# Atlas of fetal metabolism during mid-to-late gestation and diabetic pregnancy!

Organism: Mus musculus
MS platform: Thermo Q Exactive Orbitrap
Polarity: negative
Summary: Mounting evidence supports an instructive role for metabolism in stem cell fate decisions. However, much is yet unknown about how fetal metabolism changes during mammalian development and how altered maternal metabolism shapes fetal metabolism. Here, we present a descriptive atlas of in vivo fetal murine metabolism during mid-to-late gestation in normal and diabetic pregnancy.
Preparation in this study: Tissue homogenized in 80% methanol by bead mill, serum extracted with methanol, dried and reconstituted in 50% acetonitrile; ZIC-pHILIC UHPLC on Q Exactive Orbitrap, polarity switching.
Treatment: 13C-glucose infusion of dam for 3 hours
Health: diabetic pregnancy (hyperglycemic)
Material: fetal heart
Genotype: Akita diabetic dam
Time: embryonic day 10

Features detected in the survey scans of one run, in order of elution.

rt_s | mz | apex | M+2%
395 | 152.0470 | 3.5e4 | -
395 | 244.1182 | 3.3e4 | -
395 | 178.0532 | 3.3e4 | -
395 | 214.0711 | 3.3e4 | -
395 | 168.8349 | 3.2e4 | -
395 | 232.0933 | 3.2e4 | -
395 | 191.0336 | 3.2e4 | -
395 | 174.0761 | 3.1e4 | -
395 | 257.0411 | 3.0e4 | -
395 | 163.0139 | 2.8e4 | -
395 | 207.0400 | 2.2e4 | -
398 | 406.1277 | 3.2e5 | -
398 | 130.8878 | 3.0e5 | -
398 | 128.8907 | 2.8e5 | -
398 | 96.9586 | 2.2e5 | -
398 | 132.9449 | 1.8e5 | -
398 | 211.0002 | 1.7e5 | -
398 | 146.8653 | 1.6e5 | -
398 | 232.9978 | 1.5e5 | -
398 | 144.8682 | 1.5e5 | -
398 | 132.8849 | 1.1e5 | -
398 | 485.2809 | 1.0e5 | -
398 | 181.0242 | 8.3e4 | -
398 | 207.0287 | 7.6e4 | -
398 | 191.0550 | 7.6e4 | -
398 | 214.0478 | 6.4e4 | -
398 | 198.9531 | 4.4e4 | -
398 | 378.0961 | 4.2e4 | -
398 | 271.1183 | 3.3e4 | -
398 | 163.0015 | 2.8e4 | -
398 | 208.0604 | 2.7e4 | -
398 | 206.0198 | 2.2e4 | -
401 | 225.0646 | 4.1e5 | -
401 | 181.0705 | 3.9e5 | 7
401 | 205.0366 | 3.2e5 | -
401 | 220.0573 | 2.7e5 | 36
401 | 222.0642 | 1.3e5 | -
401 | 178.0708 | 1.2e5 | -
401 | 187.0907 | 1.1e5 | -
401 | 135.0116 | 7.4e4 | -
401 | 443.0264 | 7.0e4 | -
401 | 96.9550 | 5.6e4 | -
401 | 250.0593 | 3.7e4 | -
401 | 251.0625 | 3.3e4 | -
401 | 184.0807 | 2.7e4 | -
404 | 201.0757 | 4.1e5 | -
404 | 282.1187 | 1.0e5 | -
404 | 210.0033 | 8.2e4 | -
404 | 330.0601 | 7.2e4 | -
404 | 202.0378 | 6.6e4 | -
404 | 132.0652 | 4.6e4 | -
404 | 378.0812 | 4.2e4 | -
404 | 122.0709 | 4.0e4 | -
404 | 166.0605 | 3.7e4 | -
404 | 224.0612 | 3.7e4 | -
404 | 223.0275 | 3.3e4 | -
404 | 252.0660 | 3.0e4 | -
408 | 127.0247 | 3.5e5 | -
408 | 98.9723 | 2.0e5 | -
408 | 347.1020 | 8.7e4 | -
408 | 191.0661 | 3.7e4 | -
408 | 212.0557 | 3.1e4 | -
408 | 346.0704 | 2.9e4 | -
408 | 202.0102 | 2.5e4 | -
411 | 96.9782 | 3.7e5 | -
411 | 96.9715 | 2.0e5 | -
411 | 96.9605 | 1.1e5 | -
411 | 196.0387 | 1.0e5 | -
411 | 96.9747 | 1.0e5 | -
411 | 286.8793 | 8.6e4 | -
411 | 288.8762 | 6.5e4 | -
411 | 250.0495 | 5.7e4 | -
411 | 98.9568 | 3.8e4 | -
411 | 208.9015 | 2.6e4 | -
411 | 209.0655 | 2.5e4 | -
411 | 390.0521 | 2.2e4 | -
411 | 226.8679 | 2.1e4 | -
411 | 114.0294 | 2.1e4 | -
411 | 210.8984 | 2.0e4 | -
414 | 157.0353 | 5.2e5 | -
414 | 280.1030 | 2.9e5 | 24
414 | 286.1232 | 1.8e5 | -
414 | 247.0397 | 1.5e5 | -
414 | 96.9550 | 1.4e5 | -
414 | 134.8932 | 1.3e5 | -
414 | 96.9435 | 1.2e5 | -
414 | 96.9945 | 1.2e5 | -
414 | 96.9613 | 1.0e5 | -
414 | 290.0875 | 5.6e4 | -
414 | 256.1126 | 5.0e4 | -
414 | 283.1130 | 4.3e4 | -
414 | 838.6681 | 3.3e4 | -
414 | 251.0531 | 2.9e4 | -
414 | 130.9239 | 2.6e4 | -
418 | 96.9573 | 4.0e5 | -
418 | 96.9814 | 1.1e5 | -
418 | 184.0602 | 1.1e5 | -
418 | 326.0639 | 8.9e4 | -
418 | 321.0482 | 8.0e4 | -
418 | 250.0923 | 7.0e4 | -
